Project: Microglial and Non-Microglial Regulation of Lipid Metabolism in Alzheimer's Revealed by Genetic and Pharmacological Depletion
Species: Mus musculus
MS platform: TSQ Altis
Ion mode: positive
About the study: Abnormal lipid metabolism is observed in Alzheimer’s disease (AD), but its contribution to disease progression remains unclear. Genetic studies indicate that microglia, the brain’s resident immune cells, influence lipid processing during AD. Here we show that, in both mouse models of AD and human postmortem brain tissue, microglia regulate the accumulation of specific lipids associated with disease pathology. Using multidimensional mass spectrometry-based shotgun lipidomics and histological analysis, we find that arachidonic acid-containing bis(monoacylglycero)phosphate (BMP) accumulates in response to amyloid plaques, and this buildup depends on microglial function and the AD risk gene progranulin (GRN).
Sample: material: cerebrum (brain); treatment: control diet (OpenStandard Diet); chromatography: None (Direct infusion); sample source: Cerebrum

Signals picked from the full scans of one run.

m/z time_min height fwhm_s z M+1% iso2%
896.9 6.29 2.7e5 6 - - -
995.7 6.29 2.4e5 37 - - -
860.7 6.31 3.9e5 63 - - -
710.2 6.31 3.6e5 8 - - -
950.2 6.31 3.3e5 18 - - -
831.2 6.31 3.1e5 11 - - -
890.2 6.31 3.0e5 25 - - -
688.5 6.31 2.8e5 11 - - -
718.7 6.31 2.6e5 30 - - -
944.8 6.31 2.6e5 18 - - -
689.5 6.31 2.5e5 9 - - -
909.7 6.32 4.7e5 9 - - -
746.5 6.33 7.0e5 14 - - -
673.4 6.33 3.3e5 12 - - -
629.5 6.33 3.2e5 37 - - -
623.2 6.33 2.8e5 8 - - -
605.2 6.33 2.5e5 32 - - -
906.4 6.33 2.4e5 5 - - -
712.4 6.35 4.0e5 76 - - -
853.1 6.35 2.9e5 18 - - -
891.3 6.35 2.8e5 26 - - -
827.9 6.35 2.7e5 17 - - -
885.2 6.35 2.7e5 13 - - -
721.1 6.35 2.6e5 12 - - -
940.1 6.35 2.6e5 20 - - -
980.1 6.35 2.5e5 8 1 90 -
851.8 6.36 3.2e5 7 - - -
845.3 6.36 3.1e5 12 - - -
857.5 6.37 3.0e5 56 - - -
873.6 6.37 2.8e5 34 - - -
870.0 6.37 2.6e5 10 - - -
675.1 6.39 3.0e5 7 - - -
973.8 6.39 2.5e5 18 1 78 -
711.8 6.40 3.0e5 9 - - -
954.6 6.40 2.6e5 39 - - -
685.1 6.40 2.4e5 17 - - -
802.4 6.41 7.2e5 6 - - -
673.1 6.41 4.6e5 44 - - -
641.5 6.41 3.0e5 20 - - -
687.8 6.41 2.8e5 13 - - -
897.2 6.41 2.8e5 8 - - -
910.7 6.41 2.5e5 63 - - -
935.9 6.41 2.5e5 14 - - -
941.8 6.41 2.4e5 34 - - -
917.6 6.43 2.8e5 18 - - -
952.4 6.43 2.8e5 13 - - -
863.6 6.43 2.8e5 23 1 84 -
905.9 6.43 2.7e5 8 - - -
728.2 6.43 2.6e5 51 - - -
903.9 6.43 2.6e5 19 - - -
967.2 6.43 2.5e5 41 - - -
724.9 6.44 4.4e5 9 - - -
855.9 6.44 3.1e5 11 - - -
880.7 6.44 3.1e5 51 - - -
899.1 6.44 2.7e5 11 - - -
985.6 6.44 2.5e5 27 - - -
907.0 6.45 2.9e5 33 - - -
613.4 6.45 2.6e5 51 - - -
865.4 6.45 2.6e5 8 - - -
618.9 6.45 2.4e5 34 - - -
673.9 6.47 4.0e5 7 1 65 -
857.2 6.47 2.8e5 3 - - -
893.0 6.47 2.8e5 21 - - -
732.2 6.47 2.8e5 12 - - -
831.2 6.47 2.7e5 6 - - -
869.3 6.47 2.7e5 9 - - -
908.8 6.47 2.5e5 57 - - -
653.9 6.48 3.3e5 8 - - -
858.8 6.48 2.9e5 24 - - -
996.4 6.48 2.6e5 19 - - -
881.5 6.48 2.6e5 22 - - -
942.4 6.49 2.9e5 4 - - -
634.7 6.49 2.5e5 22 - - -
891.6 6.49 2.5e5 13 - - -
731.8 6.51 3.5e5 23 - - -
745.4 6.51 3.5e5 34 - - -
687.4 6.51 2.9e5 10 - - -
701.1 6.51 2.9e5 13 - - -
925.8 6.51 2.6e5 10 1 94 -
878.8 6.52 2.7e5 29 - - -
923.2 6.52 2.7e5 26 - - -
869.6 6.53 2.9e5 44 - - -
867.1 6.53 2.7e5 22 - - -
691.0 6.53 2.6e5 30 - - -
609.2 6.53 2.5e5 7 - - -
887.4 6.53 2.4e5 15 - - -
895.7 6.55 2.9e5 27 - - -
894.7 6.55 2.6e5 22 - - -
862.6 6.56 3.7e5 54 - - -
704.6 6.56 3.5e5 27 - - -
883.6 6.56 3.2e5 38 - - -
912.5 6.56 2.8e5 10 - - -
996.9 6.56 2.6e5 19 - - -
657.7 6.56 2.4e5 21 - - -
823.9 6.57 3.7e5 9 - - -
945.9 6.57 2.7e5 26 - - -
859.9 6.57 2.7e5 38 - - -
715.7 6.57 2.7e5 3 - - -
700.1 6.59 3.0e5 5 - - -
972.7 6.59 2.9e5 16 - - -
